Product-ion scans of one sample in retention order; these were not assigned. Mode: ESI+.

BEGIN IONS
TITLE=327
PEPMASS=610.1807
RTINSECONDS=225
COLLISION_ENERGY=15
154.010 157
221.084 360
222.086 150
266.998 688
268.000 261
281.050 435
282.055 103
283.047 96
285.009 82
326.966 141
355.068 999
356.069 305
357.062 137
357.074 106
384.949 159
400.980 235
401.984 126
402.978 97
END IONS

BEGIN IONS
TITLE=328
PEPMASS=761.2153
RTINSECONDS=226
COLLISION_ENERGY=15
147.065 297
281.052 999
282.052 575
283.049 416
284.047 265
326.962 153
327.965 157
328.965 183
341.015 431
342.014 310
342.022 245
343.014 480
357.064 314
430.086 168
431.082 286
505.095 197
617.294 169
751.817 276
END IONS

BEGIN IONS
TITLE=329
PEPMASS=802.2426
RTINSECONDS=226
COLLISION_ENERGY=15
112.897 363
134.061 389
219.176 454
274.770 493
421.130 376
517.281 999
539.154 558
551.536 428
597.612 506
634.209 661
667.619 389
723.982 571
731.316 415
760.668 376
774.655 623
776.675 415
781.720 402
788.529 480
END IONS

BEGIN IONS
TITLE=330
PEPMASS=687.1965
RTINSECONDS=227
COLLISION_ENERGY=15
147.066 345
207.032 398
208.033 302
221.084 915
281.050 465
283.053 340
341.016 833
341.023 530
342.016 728
343.014 999
357.069 443
358.063 406
402.986 495
430.089 617
431.082 406
431.092 338
432.089 349
687.206 318
END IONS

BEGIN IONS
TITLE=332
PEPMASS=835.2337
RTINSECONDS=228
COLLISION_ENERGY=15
147.066 194
194.210 160
221.084 349
222.087 228
267.002 148
267.994 230
281.050 551
282.055 587
283.048 847
328.966 153
342.015 350
355.069 999
356.069 471
357.065 585
357.076 168
358.063 300
558.277 239
835.234 190
END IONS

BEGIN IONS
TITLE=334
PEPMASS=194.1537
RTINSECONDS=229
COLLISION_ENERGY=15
103.056 510
111.142 383
120.937 999
131.072 617
133.051 893
138.062 531
139.125 617
148.056 786
163.091 531
164.106 595
166.155 636
178.124 978
179.151 727
179.156 225
180.939 595
192.140 957
194.152 383
END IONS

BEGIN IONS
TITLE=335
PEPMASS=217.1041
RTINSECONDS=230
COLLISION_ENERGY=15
122.027 999
122.088 298
133.010 543
134.037 368
135.117 964
136.180 293
141.012 453
148.109 648
161.107 554
161.112 315
164.080 368
165.072 333
166.068 456
171.078 333
203.143 614
217.104 315
END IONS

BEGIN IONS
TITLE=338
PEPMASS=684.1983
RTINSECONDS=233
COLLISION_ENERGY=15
147.066 194
207.032 328
221.085 330
266.998 219
268.000 102
281.050 226
324.986 179
341.017 999
342.017 318
343.014 209
355.069 318
356.070 170
357.068 122
400.982 126
429.085 601
430.090 131
431.087 143
684.202 144
END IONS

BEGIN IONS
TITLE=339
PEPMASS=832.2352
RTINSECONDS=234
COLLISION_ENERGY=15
147.066 155
207.032 144
221.085 505
222.085 100
266.999 209
281.050 743
282.051 191
282.057 70
283.046 73
326.963 87
341.018 290
342.017 87
355.068 999
356.070 319
357.064 166
400.986 165
415.033 95
832.233 171
END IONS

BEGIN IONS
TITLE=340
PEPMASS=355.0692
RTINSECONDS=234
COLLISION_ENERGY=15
112.965 293
131.074 121
176.872 91
177.124 114
192.980 135
250.970 360
251.977 118
267.000 999
267.997 383
273.091 101
285.183 135
296.915 118
324.985 205
325.988 158
325.997 140
326.999 279
331.779 101
339.187 283
END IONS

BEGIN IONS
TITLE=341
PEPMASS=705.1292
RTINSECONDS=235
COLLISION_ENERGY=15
102.936 448
111.117 69
154.119 69
246.242 62
260.135 120
299.140 56
435.159 69
467.686 143
478.385 56
519.076 62
536.752 56
565.347 60
574.786 62
616.334 69
620.171 134
634.865 58
650.461 56
705.129 999
END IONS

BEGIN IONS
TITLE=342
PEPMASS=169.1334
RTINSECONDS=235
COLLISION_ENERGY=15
106.296 358
125.086 999
141.067 454
169.136 340
END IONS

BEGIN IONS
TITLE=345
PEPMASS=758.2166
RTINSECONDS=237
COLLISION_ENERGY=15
147.067 199
207.032 146
221.084 251
266.999 135
281.051 999
282.051 244
283.048 143
326.964 130
341.017 401
342.017 158
355.069 192
415.034 211
416.032 84
429.088 193
430.088 84
503.106 92
758.212 97
758.224 90
END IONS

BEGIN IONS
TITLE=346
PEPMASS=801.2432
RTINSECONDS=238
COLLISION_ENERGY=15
168.140 711
345.045 639
350.796 412
377.218 453
411.814 422
435.816 433
438.369 525
481.425 494
490.472 505
491.694 422
501.815 999
509.926 608
524.428 443
551.507 515
588.162 360
744.981 453
757.435 741
799.716 494
END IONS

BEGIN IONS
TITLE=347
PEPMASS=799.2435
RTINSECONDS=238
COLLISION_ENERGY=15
112.895 469
137.134 395
155.153 962
221.084 530
234.812 654
437.768 469
519.406 407
527.370 493
536.783 456
545.342 715
564.679 419
584.883 703
601.948 518
643.256 999
663.440 444
761.949 419
772.645 481
783.439 419
END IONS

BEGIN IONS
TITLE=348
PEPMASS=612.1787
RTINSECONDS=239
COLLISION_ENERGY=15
147.066 190
221.086 240
266.998 703
268.997 156
269.002 184
281.048 213
283.049 236
328.961 182
355.070 668
356.068 999
357.060 171
357.069 603
358.061 240
395.712 188
400.984 155
401.983 325
402.978 177
612.184 198
END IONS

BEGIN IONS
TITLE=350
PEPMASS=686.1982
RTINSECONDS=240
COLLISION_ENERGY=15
147.067 534
192.993 257
207.033 800
221.084 305
266.999 361
268.001 199
281.051 323
324.987 234
341.017 999
342.017 718
343.016 665
355.070 297
356.070 237
430.086 601
431.084 383
432.088 253
635.319 246
686.194 382
END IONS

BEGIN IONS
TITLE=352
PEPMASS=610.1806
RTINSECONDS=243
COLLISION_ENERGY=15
147.067 75
207.030 78
221.085 404
222.083 94
250.966 98
266.998 458
267.994 131
281.049 525
282.052 168
283.044 67
285.008 95
299.061 77
326.966 98
355.069 999
356.071 323
357.069 297
400.982 214
402.987 113
END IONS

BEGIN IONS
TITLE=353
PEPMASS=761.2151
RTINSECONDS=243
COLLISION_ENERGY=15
147.067 147
151.044 116
207.031 234
221.083 262
222.084 146
281.051 999
282.052 277
283.048 544
326.963 143
328.964 153
341.020 140
342.015 168
343.013 420
344.010 123
356.070 124
431.083 220
505.104 150
506.102 134
END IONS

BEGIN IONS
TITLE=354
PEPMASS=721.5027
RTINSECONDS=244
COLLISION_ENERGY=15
173.144 403
178.870 567
227.197 342
265.047 641
302.748 403
354.693 716
441.262 999
442.330 328
477.388 656
506.732 358
545.702 552
547.284 373
556.248 373
570.661 537
598.177 328
652.412 462
689.651 388
712.374 686
END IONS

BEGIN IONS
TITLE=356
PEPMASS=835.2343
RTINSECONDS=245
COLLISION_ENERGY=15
147.065 338
207.031 240
221.086 697
222.085 211
223.080 193
266.997 502
281.050 694
282.056 214
283.047 486
326.966 216
341.017 339
342.016 299
343.013 224
355.071 999
356.069 611
357.067 900
358.069 496
835.229 325
END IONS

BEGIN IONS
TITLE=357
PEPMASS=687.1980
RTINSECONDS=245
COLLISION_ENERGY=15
147.063 170
207.032 591
209.029 465
221.083 300
266.997 269
324.986 204
341.017 999
342.015 661
343.013 952
343.022 561
356.073 278
357.070 200
400.984 191
429.089 299
431.082 342
432.084 287
475.866 562
687.192 313
END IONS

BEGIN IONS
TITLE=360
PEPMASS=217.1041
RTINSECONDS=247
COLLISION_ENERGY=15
128.066 999
140.051 303
156.093 362
161.104 300
161.109 199
163.122 313
170.087 225
174.097 294
176.107 215
189.092 245
201.128 235
203.102 255
203.120 196
END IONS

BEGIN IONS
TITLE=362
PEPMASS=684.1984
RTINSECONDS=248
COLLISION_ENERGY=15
147.067 73
149.046 65
207.032 230
221.083 322
266.999 225
281.052 176
324.986 101
341.017 999
342.016 257
343.013 193
355.069 326
356.069 95
357.067 106
400.983 155
429.087 530
430.089 173
431.083 154
684.208 87
END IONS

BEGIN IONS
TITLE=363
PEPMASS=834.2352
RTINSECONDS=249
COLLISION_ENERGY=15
147.066 380
207.033 190
221.085 444
266.998 354
268.001 289
268.994 222
281.049 913
282.050 337
283.046 254
283.053 177
326.965 135
341.019 344
343.018 208
355.069 999
356.071 644
357.068 469
430.087 133
834.234 388
END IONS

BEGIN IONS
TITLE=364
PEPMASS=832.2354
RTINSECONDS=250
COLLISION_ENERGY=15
147.067 146
149.044 81
207.032 218
221.083 444
222.086 94
266.999 185
281.051 668
282.051 223
283.048 110
326.966 120
341.017 275
355.069 999
356.068 320
357.067 186
415.034 166
416.038 106
429.086 81
832.235 277
END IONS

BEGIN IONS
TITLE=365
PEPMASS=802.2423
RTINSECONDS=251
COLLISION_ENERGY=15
112.894 585
154.123 999
229.000 548
312.890 803
327.196 764
341.012 783
374.652 666
476.445 823
491.542 607
521.391 490
533.451 823
621.576 764
634.437 823
688.985 568
705.543 842
723.477 568
787.666 588
800.422 920
END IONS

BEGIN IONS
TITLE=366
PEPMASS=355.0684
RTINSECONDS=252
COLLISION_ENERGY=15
156.094 379
168.120 281
204.101 281
222.749 242
250.964 575
254.929 189
266.997 999
267.997 366
268.004 452
286.008 300
310.310 300
324.986 666
326.958 259
326.967 267
339.187 411
341.013 660
341.020 417
341.202 333
END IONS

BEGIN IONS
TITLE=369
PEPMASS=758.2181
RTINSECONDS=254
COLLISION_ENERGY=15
147.066 151
149.045 69
207.032 158
221.084 284
267.000 65
281.050 999
282.050 205
283.050 164
324.985 56
326.966 133
341.017 430
342.018 120
355.069 199
415.033 195
429.084 74
429.092 52
503.106 91
758.216 138
END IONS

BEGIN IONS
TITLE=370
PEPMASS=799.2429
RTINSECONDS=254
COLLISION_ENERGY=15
176.880 541
223.078 555
320.713 999
332.223 541
421.260 513
440.194 541
454.909 472
463.091 597
519.413 472
626.488 513
637.544 541
660.089 846
701.590 611
727.482 472
737.891 500
741.180 555
774.658 478
785.091 583
END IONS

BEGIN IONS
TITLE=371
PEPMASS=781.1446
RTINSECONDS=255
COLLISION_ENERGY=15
228.232 82
337.322 66
374.096 70
374.657 80
395.702 102
467.719 60
484.377 74
510.454 84
523.466 74
525.440 60
537.475 60
537.489 138
541.711 112
578.279 62
593.839 72
603.866 68
670.204 110
781.149 999
END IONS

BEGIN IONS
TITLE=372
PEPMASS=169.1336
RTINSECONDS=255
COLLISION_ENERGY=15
101.109 599
109.068 999
112.113 733
114.105 733
151.085 799
END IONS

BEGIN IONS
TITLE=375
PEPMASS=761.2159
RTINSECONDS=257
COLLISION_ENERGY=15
207.031 221
209.030 162
221.079 200
221.085 257
223.080 396
281.048 999
282.046 207
282.052 496
283.049 452
326.966 222
327.961 246
341.019 451
343.013 676
357.071 260
416.038 170
431.081 159
506.100 230
761.223 198
END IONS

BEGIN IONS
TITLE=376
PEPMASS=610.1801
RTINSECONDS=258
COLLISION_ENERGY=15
147.066 181
221.083 343
266.998 567
268.002 194
268.993 115
281.050 461
282.054 152
283.049 139
355.069 999
356.070 433
357.064 174
357.074 72
400.981 169
400.987 90
401.981 162
415.035 74
541.749 85
610.180 112
END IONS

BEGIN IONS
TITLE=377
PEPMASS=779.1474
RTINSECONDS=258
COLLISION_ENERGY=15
112.899 61
255.724 57
312.952 257
326.151 62
396.116 53
462.500 65
479.233 55
494.411 56
499.140 56
535.465 70
570.186 84
597.450 99
598.726 44
623.390 42
631.709 82
722.038 44
733.156 77
779.149 999
END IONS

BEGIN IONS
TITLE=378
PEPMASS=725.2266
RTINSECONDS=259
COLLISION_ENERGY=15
109.056 293
147.062 262
189.127 484
221.083 706
281.050 460
282.051 389
327.970 325
357.349 999
363.157 293
486.860 325
585.520 341
604.286 278
627.226 278
647.705 753
685.439 341
691.822 389
708.574 262
711.560 317
END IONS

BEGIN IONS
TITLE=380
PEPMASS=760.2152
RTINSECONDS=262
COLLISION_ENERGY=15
147.065 204
148.068 105
149.044 106
207.031 207
221.084 259
267.000 103
281.051 999
282.050 611
283.053 168
326.966 126
341.015 278
342.015 206
343.015 133
355.068 148
415.036 115
430.088 162
505.103 109
760.215 180
END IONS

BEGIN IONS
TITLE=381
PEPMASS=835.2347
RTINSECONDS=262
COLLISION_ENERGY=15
147.067 455
221.082 350
221.088 255
222.084 199
223.079 204
267.000 322
267.999 167
268.996 369
281.049 552
282.051 487
283.044 215
341.018 225
342.021 300
343.017 284
355.068 939
356.070 699
357.066 999
835.237 190
END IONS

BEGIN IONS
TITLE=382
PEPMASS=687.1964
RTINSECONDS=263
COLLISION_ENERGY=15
207.032 251
208.034 224
221.084 505
222.086 250
223.079 176
266.996 136
268.991 223
281.048 273
283.047 155
341.018 568
342.015 532
343.013 999
344.017 256
357.066 214
402.976 247
431.081 358
431.092 253
432.084 249
END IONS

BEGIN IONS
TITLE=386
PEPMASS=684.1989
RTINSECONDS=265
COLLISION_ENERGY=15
147.066 129
149.044 76
207.032 278
221.083 359
222.083 101
266.996 264
281.050 183
324.986 163
341.016 999
342.018 398
343.015 189
355.069 346
356.069 147
400.982 140
429.086 459
430.088 175
431.086 180
684.196 167
END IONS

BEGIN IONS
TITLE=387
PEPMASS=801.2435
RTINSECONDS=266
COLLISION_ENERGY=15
257.016 112
276.265 115
407.840 85
419.701 101
449.655 999
453.836 92
493.074 94
524.664 87
531.409 158
539.592 140
563.870 85
566.564 163
577.414 89
580.854 99
614.317 112
657.277 105
744.645 94
775.561 94
END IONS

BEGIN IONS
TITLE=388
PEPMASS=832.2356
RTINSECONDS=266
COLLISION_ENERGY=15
147.066 116
207.033 122
221.084 414
266.999 257
281.050 771
282.050 202
283.048 64
299.058 78
341.015 294
342.016 112
355.068 999
356.068 411
356.075 139
357.068 150
429.087 139
431.086 65
503.104 79
832.236 261
END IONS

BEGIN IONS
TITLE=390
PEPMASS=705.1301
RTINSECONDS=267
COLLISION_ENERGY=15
102.998 324
196.133 387
210.021 308
221.052 261
299.076 268
334.783 237
352.319 403
355.072 229
421.287 229
518.430 261
549.491 300
588.847 253
589.893 426
615.668 300
650.695 268
663.457 363
701.749 268
705.137 999
END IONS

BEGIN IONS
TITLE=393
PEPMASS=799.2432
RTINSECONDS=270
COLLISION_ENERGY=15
114.892 421
177.931 421
180.138 491
184.071 629
219.171 981
299.056 473
336.688 701
355.074 491
378.092 456
384.136 421
397.313 806
397.818 789
475.674 614
515.614 999
662.917 579
763.954 999
781.372 508
784.445 596
END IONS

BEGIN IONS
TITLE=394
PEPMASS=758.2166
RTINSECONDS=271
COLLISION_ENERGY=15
147.066 306
207.032 198
221.084 230
266.999 143
281.050 999
282.047 187
282.054 151
299.060 117
326.964 144
341.017 515
342.015 143
343.014 94
355.066 232
356.070 99
415.035 205
429.087 196
503.103 182
758.217 128
END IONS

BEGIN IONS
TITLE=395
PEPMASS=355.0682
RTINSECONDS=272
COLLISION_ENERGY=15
124.063 302
145.105 244
159.121 266
222.935 309
240.945 288
241.170 251
250.966 762
264.982 251
266.996 611
268.981 295
285.010 288
294.942 374
296.294 467
324.986 999
325.990 259
326.967 439
326.982 227
341.017 288
END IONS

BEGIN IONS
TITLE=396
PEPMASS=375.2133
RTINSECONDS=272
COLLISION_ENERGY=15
121.088 274
137.060 190
140.143 999
160.902 197
183.034 169
211.112 317
226.065 211
237.214 381
238.211 169
239.240 127
266.999 169
287.731 141
296.917 233
326.964 339
327.966 162
327.978 155
357.070 212
361.166 261
END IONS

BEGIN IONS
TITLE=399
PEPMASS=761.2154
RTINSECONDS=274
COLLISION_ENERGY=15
147.068 280
207.033 200
208.028 189
221.085 386
281.050 999
282.051 383
283.047 939
284.047 288
326.966 305
328.961 171
342.015 202
343.013 490
357.066 144
417.034 302
431.088 167
432.080 133
577.755 164
761.210 167
END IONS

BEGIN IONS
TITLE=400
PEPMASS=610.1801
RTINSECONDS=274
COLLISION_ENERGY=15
147.066 109
149.045 110
207.034 99
221.083 246
222.085 102
265.019 100
266.999 260
267.994 116
281.049 310
281.058 104
282.050 137
355.070 999
356.071 375
357.067 170
400.976 92
400.983 215
566.932 93
610.178 60
END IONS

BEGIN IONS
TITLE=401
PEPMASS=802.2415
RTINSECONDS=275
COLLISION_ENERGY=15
112.896 200
184.072 999
225.054 227
293.693 201
346.682 273
353.303 221
366.819 268
438.285 175
478.169 314
530.321 293
541.255 525
598.361 216
624.904 232
640.148 227
708.952 211
717.098 221
736.610 180
775.641 221
END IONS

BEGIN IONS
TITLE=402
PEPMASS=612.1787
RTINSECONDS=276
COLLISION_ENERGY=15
207.033 213
209.095 187
250.969 228
266.998 629
267.993 261
268.002 411
270.001 220
274.305 225
281.053 330
282.048 476
283.048 516
355.062 471
355.071 351
356.067 999
357.063 609
358.071 381
401.985 251
403.978 392
END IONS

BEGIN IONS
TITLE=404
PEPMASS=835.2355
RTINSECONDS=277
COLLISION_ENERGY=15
147.066 164
221.084 342
222.082 305
223.081 207
267.000 207
267.998 208
281.050 642
282.055 217
283.047 403
341.015 275
342.020 231
343.014 289
355.069 999
356.069 399
357.067 857
411.109 388
779.124 175
835.235 205
END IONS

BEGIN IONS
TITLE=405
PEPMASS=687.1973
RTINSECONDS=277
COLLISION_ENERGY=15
207.033 444
208.031 501
209.029 467
221.084 590
266.996 363
283.046 549
341.011 734
341.020 405
342.017 999
343.013 715
344.012 494
357.064 343
357.073 349
402.982 419
429.084 436
430.089 469
431.082 809
432.085 558
END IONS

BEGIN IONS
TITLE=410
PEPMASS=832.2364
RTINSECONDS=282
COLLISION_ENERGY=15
147.066 172
207.031 128
207.035 87
221.084 433
222.085 91
266.999 309
281.051 645
282.050 204
283.048 113
341.017 304
355.068 999
356.070 316
357.074 74
400.981 96
415.036 136
429.086 113
503.103 118
832.235 119
END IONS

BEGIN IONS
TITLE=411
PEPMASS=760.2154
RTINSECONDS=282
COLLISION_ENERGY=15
147.065 182
149.045 108
207.030 104
208.033 109
221.086 299
266.995 122
281.050 999
282.048 219
282.054 235
283.043 143
283.050 303
341.016 357
342.015 176
342.021 208
343.015 172
355.070 140
504.105 137
760.212 235
END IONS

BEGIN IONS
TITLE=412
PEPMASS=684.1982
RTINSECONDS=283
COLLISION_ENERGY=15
147.066 231
149.045 95
207.033 417
221.084 406
222.085 96
266.999 324
281.051 292
324.984 132
341.017 999
342.015 288
343.014 156
355.068 516
357.066 155
400.990 102
429.086 660
430.090 212
431.080 120
684.199 178
END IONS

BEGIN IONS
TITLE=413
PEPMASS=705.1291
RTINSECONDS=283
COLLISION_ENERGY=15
174.184 149
245.222 167
338.012 138
410.983 145
463.318 141
479.444 116
500.803 203
555.578 167
564.040 138
656.554 123
670.094 130
678.573 130
681.548 116
688.457 203
689.444 225
689.628 123
705.123 999
705.137 580
END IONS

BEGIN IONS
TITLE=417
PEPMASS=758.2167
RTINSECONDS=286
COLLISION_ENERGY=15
147.066 242
207.031 237
221.084 213
266.999 138
281.051 999
282.052 257
283.046 97
299.061 67
326.966 214
341.016 420
342.019 124
343.014 94
355.069 217
415.035 181
417.031 67
429.087 109
503.104 182
758.219 178
END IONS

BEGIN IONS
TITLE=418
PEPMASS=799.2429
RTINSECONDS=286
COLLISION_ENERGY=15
111.119 844
114.892 478
176.875 492
233.025 591
239.267 563
274.211 760
282.904 676
322.710 999
431.309 647
471.975 478
476.388 506
492.400 647
553.391 676
663.536 577
668.900 577
719.379 886
719.958 661
739.354 886
END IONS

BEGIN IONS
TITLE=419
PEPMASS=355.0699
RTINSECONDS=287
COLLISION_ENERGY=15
124.062 675
140.142 347
176.142 374
238.967 557
250.969 740
251.965 383
252.952 447
252.966 611
266.998 825
268.296 383
268.997 447
322.080 392
324.973 892
324.981 999
326.967 835
328.208 347
339.180 401
342.204 338
END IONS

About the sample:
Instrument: Waters SYNAPT G2-S
